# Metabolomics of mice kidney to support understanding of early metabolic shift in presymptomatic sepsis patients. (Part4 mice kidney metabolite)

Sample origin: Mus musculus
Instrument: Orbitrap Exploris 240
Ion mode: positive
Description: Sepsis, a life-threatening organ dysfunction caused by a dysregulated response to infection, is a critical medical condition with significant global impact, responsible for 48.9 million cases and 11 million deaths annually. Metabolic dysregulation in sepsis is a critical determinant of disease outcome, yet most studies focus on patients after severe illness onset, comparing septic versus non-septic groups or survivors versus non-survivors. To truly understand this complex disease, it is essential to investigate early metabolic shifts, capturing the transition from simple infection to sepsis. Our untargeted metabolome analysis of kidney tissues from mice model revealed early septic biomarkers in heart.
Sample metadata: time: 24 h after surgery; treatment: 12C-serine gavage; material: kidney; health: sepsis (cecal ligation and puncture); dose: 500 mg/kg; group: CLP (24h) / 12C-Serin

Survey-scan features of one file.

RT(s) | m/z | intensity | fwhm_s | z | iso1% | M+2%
369 | 247.129 | 4.3e5 | 3 | - | - | -
369 | 616.367 | 4.1e5 | 3 | - | - | -
369 | 656.877 | 3.9e5 | 3 | - | - | -
369 | 622.331 | 3.9e5 | 3 | - | - | -
369 | 563.796 | 3.3e5 | 3 | 2 | 54 | -
369 | 172.097 | 3.3e5 | 3 | - | - | -
369 | 449.015 | 3.3e5 | 3 | - | - | -
369 | 245.091 | 3.0e5 | 4 | - | - | -
369 | 619.376 | 2.8e5 | 3 | - | - | -
369 | 689.687 | 2.6e5 | 3 | - | - | -
369 | 302.208 | 1.5e6 | 3 | - | - | -
369 | 374.169 | 1.5e6 | 3 | - | - | -
369 | 628.360 | 1.3e6 | 3 | 2 | 56 | -
369 | 146.060 | 1.3e6 | 3 | - | - | -
369 | 227.079 | 1.2e6 | 3 | - | - | -
369 | 405.217 | 1.1e6 | 3 | - | - | -
369 | 283.129 | 9.7e5 | 3 | - | - | -
369 | 262.119 | 8.5e5 | 5 | - | - | -
369 | 483.315 | 8.0e5 | 3 | - | - | -
369 | 677.390 | 7.8e5 | 3 | 3 | 123 | -
369 | 684.784 | 7.6e5 | 3 | 3 | 122 | -
369 | 336.232 | 7.3e5 | 3 | - | - | -
369 | 400.201 | 6.9e5 | 3 | 1 | 21 | -
369 | 331.198 | 6.8e5 | 3 | - | - | -
369 | 257.173 | 6.7e5 | 3 | - | - | -
369 | 435.273 | 6.0e5 | 3 | - | - | -
369 | 508.274 | 5.4e5 | 3 | - | - | -
369 | 699.065 | 4.8e5 | 3 | 3 | 66 | -
369 | 359.228 | 4.7e5 | 3 | - | - | -
369 | 324.190 | 4.6e5 | 3 | - | - | -
369 | 159.092 | 4.6e5 | 3 | - | - | -
369 | 305.022 | 4.2e5 | 3 | - | - | -
369 | 776.368 | 3.9e5 | 3 | 2 | 74 | -
369 | 514.341 | 3.7e5 | 3 | - | - | -
369 | 508.544 | 3.6e5 | 3 | - | - | -
369 | 288.192 | 3.6e5 | 3 | - | - | -
369 | 420.751 | 3.6e5 | 3 | - | - | -
369 | 478.244 | 3.4e5 | 3 | - | - | -
369 | 366.202 | 3.3e5 | 3 | - | - | -
369 | 443.753 | 3.3e5 | 3 | - | - | -
369 | 514.090 | 3.1e5 | 3 | - | - | -
369 | 508.296 | 3.0e5 | 3 | - | - | -
369 | 459.317 | 2.9e5 | 5 | - | - | -
369 | 487.240 | 2.9e5 | 3 | - | - | -
370 | 253.152 | 1.9e6 | 6 | - | - | -
370 | 368.229 | 1.5e6 | 3 | - | - | -
370 | 461.334 | 1.2e6 | 3 | 1 | 25 | -
370 | 387.296 | 1.2e6 | 3 | 1 | 24 | -
370 | 644.336 | 1.1e6 | 3 | - | - | -
370 | 554.797 | 1.0e6 | 3 | 2 | 64 | -
370 | 130.086 | 9.5e5 | 3 | - | - | -
370 | 417.235 | 8.8e5 | 3 | - | - | -
370 | 373.245 | 8.6e5 | 5 | - | - | -
370 | 487.324 | 8.2e5 | 3 | 1 | 23 | -
370 | 477.329 | 8.2e5 | 4 | - | - | -
370 | 528.278 | 7.6e5 | 3 | - | - | -
370 | 72.081 | 6.5e5 | 3 | - | - | -
370 | 241.658 | 5.9e5 | 3 | - | - | -
370 | 251.137 | 5.4e5 | 5 | - | - | -
370 | 482.309 | 5.3e5 | 3 | - | - | -
370 | 419.244 | 3.4e5 | 5 | - | - | -
370 | 185.165 | 2.8e5 | 3 | - | - | -
371 | 290.171 | 1.6e6 | 3 | - | - | -
371 | 312.153 | 1.6e6 | 3 | - | - | -
371 | 269.147 | 1.4e6 | 3 | - | - | -
371 | 201.123 | 6.1e5 | 3 | - | - | -
371 | 134.081 | 6.1e5 | 3 | - | - | -
371 | 613.885 | 5.3e5 | 3 | - | - | -
371 | 415.747 | 4.6e5 | 4 | - | - | -
371 | 535.796 | 4.3e5 | 3 | - | - | -
371 | 370.200 | 4.3e5 | 3 | 3 | 73 | -
371 | 577.338 | 3.2e5 | 3 | - | - | -
371 | 563.623 | 3.1e5 | 3 | - | - | -
371 | 199.058 | 2.5e5 | 6 | - | - | -
371 | 531.311 | 2.5e5 | 5 | - | - | -
371 | 497.233 | 1.6e6 | 3 | 1 | 24 | -
371 | 475.251 | 1.6e6 | 3 | 1 | 22 | -
371 | 117.055 | 9.7e5 | 4 | - | - | -
371 | 192.069 | 9.3e5 | 3 | - | - | -
371 | 296.158 | 8.7e5 | 3 | - | - | -
371 | 144.065 | 7.6e5 | 3 | - | - | -
371 | 434.257 | 5.8e5 | 3 | 2 | 45 | -
371 | 346.180 | 4.4e5 | 4 | - | - | -
371 | 214.051 | 4.4e5 | 3 | - | - | -
371 | 253.118 | 3.8e5 | 5 | - | - | -
371 | 500.295 | 3.5e5 | 3 | - | - | -
371 | 209.138 | 3.4e5 | 3 | - | - | -
371 | 541.650 | 3.3e5 | 3 | - | - | -
371 | 363.219 | 3.2e5 | 3 | - | - | -
371 | 385.216 | 2.6e5 | 3 | - | - | -
372 | 382.227 | 1.7e6 | 3 | 2 | 44 | -
372 | 594.847 | 1.6e6 | 3 | 2 | 59 | -
372 | 439.267 | 1.6e6 | 3 | - | - | -
372 | 259.105 | 1.6e6 | 3 | - | - | -
372 | 274.176 | 1.6e6 | 3 | - | - | -
372 | 473.761 | 1.5e6 | 3 | 2 | 42 | -
372 | 692.918 | 1.4e6 | 3 | 2 | 69 | -
372 | 289.116 | 1.3e6 | 5 | - | - | -
372 | 294.145 | 8.0e5 | 3 | - | - | -
372 | 185.128 | 7.4e5 | 3 | - | - | -
372 | 410.719 | 7.4e5 | 3 | 2 | 74 | -
372 | 393.727 | 7.4e5 | 3 | - | - | -
372 | 282.142 | 6.7e5 | 2 | - | - | -
372 | 260.161 | 6.2e5 | 2 | - | - | -
372 | 374.872 | 6.1e5 | 3 | - | - | -
372 | 444.318 | 5.8e5 | 3 | - | - | -
372 | 502.251 | 5.7e5 | 2 | 1 | 50 | -
372 | 558.271 | 5.0e5 | 3 | - | - | -
372 | 561.805 | 4.6e5 | 3 | 2 | 71 | -
372 | 820.435 | 3.9e5 | 3 | 3 | 77 | -
372 | 120.081 | 3.9e5 | 5 | - | - | -
372 | 605.837 | 3.5e5 | 3 | - | - | -
372 | 171.113 | 3.3e5 | 7 | - | - | -
372 | 348.177 | 2.7e5 | 6 | - | - | -
372 | 565.320 | 2.5e5 | 3 | - | - | -
372 | 526.309 | 2.4e5 | 3 | - | - | -
373 | 243.134 | 1.2e6 | 3 | - | - | -
373 | 261.144 | 8.7e5 | 3 | - | - | -
373 | 402.235 | 7.7e5 | 3 | - | - | -
373 | 580.333 | 7.0e5 | 3 | 2 | 59 | -
373 | 424.217 | 5.4e5 | 3 | - | - | -
373 | 371.716 | 4.6e5 | 3 | - | - | -
373 | 391.237 | 4.1e5 | 5 | - | - | -
373 | 293.117 | 4.0e5 | 3 | - | - | -
373 | 735.403 | 3.7e5 | 3 | - | - | -
373 | 407.266 | 3.5e5 | 3 | - | - | -
373 | 462.279 | 2.5e5 | 5 | - | - | -
373 | 246.170 | 1.9e6 | 3 | 1 | 11 | -
373 | 593.345 | 1.7e6 | 3 | 3 | 95 | -
373 | 584.377 | 1.5e6 | 3 | 1 | 39 | -
373 | 265.122 | 1.5e6 | 3 | - | - | -
373 | 233.150 | 1.2e6 | 3 | - | - | -
373 | 292.692 | 1.1e6 | 3 | - | - | -
373 | 339.164 | 1.1e6 | 3 | - | - | -
373 | 472.325 | 1.0e6 | 3 | 1 | 23 | -
373 | 317.182 | 7.9e5 | 3 | - | - | -
373 | 328.708 | 7.2e5 | 3 | - | - | -
373 | 371.229 | 7.1e5 | 5 | 1 | 19 | -
373 | 584.346 | 5.7e5 | 3 | 2 | 55 | -
373 | 472.240 | 4.5e5 | 3 | - | - | -
373 | 656.410 | 4.5e5 | 3 | - | - | -
373 | 445.261 | 3.8e5 | 3 | - | - | -
373 | 394.197 | 3.6e5 | 3 | - | - | -
373 | 135.102 | 2.9e5 | 3 | - | - | -
373 | 445.511 | 2.6e5 | 3 | - | - | -
373 | 360.217 | 2.4e5 | 3 | - | - | -
374 | 509.794 | 1.7e6 | 3 | 2 | 65 | -
374 | 635.368 | 1.2e6 | 3 | 2 | 67 | -
374 | 485.269 | 8.6e5 | 3 | 2 | 61 | -
374 | 549.986 | 7.3e5 | 3 | 3 | 100 | -
374 | 456.269 | 6.5e5 | 3 | 2 | 45 | -
374 | 308.197 | 6.5e5 | 3 | - | - | -
374 | 415.261 | 5.5e5 | 3 | - | - | -
374 | 486.050 | 5.4e5 | 3 | - | - | -
374 | 588.073 | 4.9e5 | 3 | - | - | -
374 | 196.097 | 4.6e5 | 3 | - | - | -
374 | 335.218 | 4.0e5 | 3 | - | - | -
374 | 587.821 | 3.2e5 | 4 | - | - | -
374 | 520.785 | 3.1e5 | 3 | - | - | -
374 | 463.764 | 3.0e5 | 3 | 2 | 63 | -
374 | 439.220 | 2.8e5 | 3 | - | - | -
374 | 843.475 | 2.7e5 | 3 | - | - | -
374 | 618.857 | 2.6e5 | 3 | 2 | 65 | -
374 | 338.171 | 2.4e5 | 3 | - | - | -
375 | 324.156 | 1.3e6 | 3 | - | - | -
375 | 147.076 | 1.1e6 | 3 | - | - | -
375 | 312.153 | 1.1e6 | 3 | - | - | -
375 | 346.138 | 1.1e6 | 3 | - | - | -
375 | 290.171 | 1.0e6 | 3 | - | - | -
375 | 288.156 | 7.7e5 | 3 | - | - | -
375 | 607.865 | 7.0e5 | 3 | - | - | -
375 | 332.182 | 6.2e5 | 4 | - | - | -
375 | 310.137 | 6.1e5 | 3 | - | - | -
375 | 331.198 | 4.7e5 | 3 | - | - | -
375 | 564.316 | 4.6e5 | 3 | - | - | -
375 | 360.202 | 4.6e5 | 3 | - | - | -
375 | 375.224 | 4.6e5 | 3 | - | - | -
375 | 771.758 | 4.0e5 | 2 | 3 | 99 | -
375 | 522.642 | 4.0e5 | 3 | 3 | 88 | -
375 | 729.072 | 3.8e5 | 3 | 3 | 121 | -
375 | 365.181 | 3.8e5 | 3 | - | - | -
375 | 503.282 | 3.7e5 | 3 | - | - | -
375 | 610.828 | 3.5e5 | 3 | - | - | -
375 | 353.180 | 3.1e5 | 3 | - | - | -
375 | 397.206 | 2.4e5 | 3 | - | - | -
375 | 314.208 | 1.9e6 | 3 | - | - | -
375 | 332.218 | 6.0e5 | 3 | - | - | -
375 | 285.124 | 5.7e5 | 3 | - | - | -
375 | 317.111 | 5.6e5 | 3 | - | - | -
375 | 536.312 | 5.3e5 | 3 | - | - | -
375 | 576.829 | 4.7e5 | 3 | - | - | -
375 | 715.366 | 4.6e5 | 2 | - | - | -
375 | 529.651 | 4.5e5 | 3 | 3 | 76 | -
375 | 754.425 | 4.4e5 | 3 | - | - | -
375 | 681.354 | 4.2e5 | 3 | 2 | 68 | -
375 | 343.198 | 4.0e5 | 3 | - | - | -
375 | 688.070 | 3.5e5 | 3 | 3 | 164 | -
375 | 515.794 | 3.4e5 | 3 | 2 | 57 | -
375 | 354.200 | 3.1e5 | 3 | - | - | -
375 | 419.740 | 3.1e5 | 5 | - | - | -
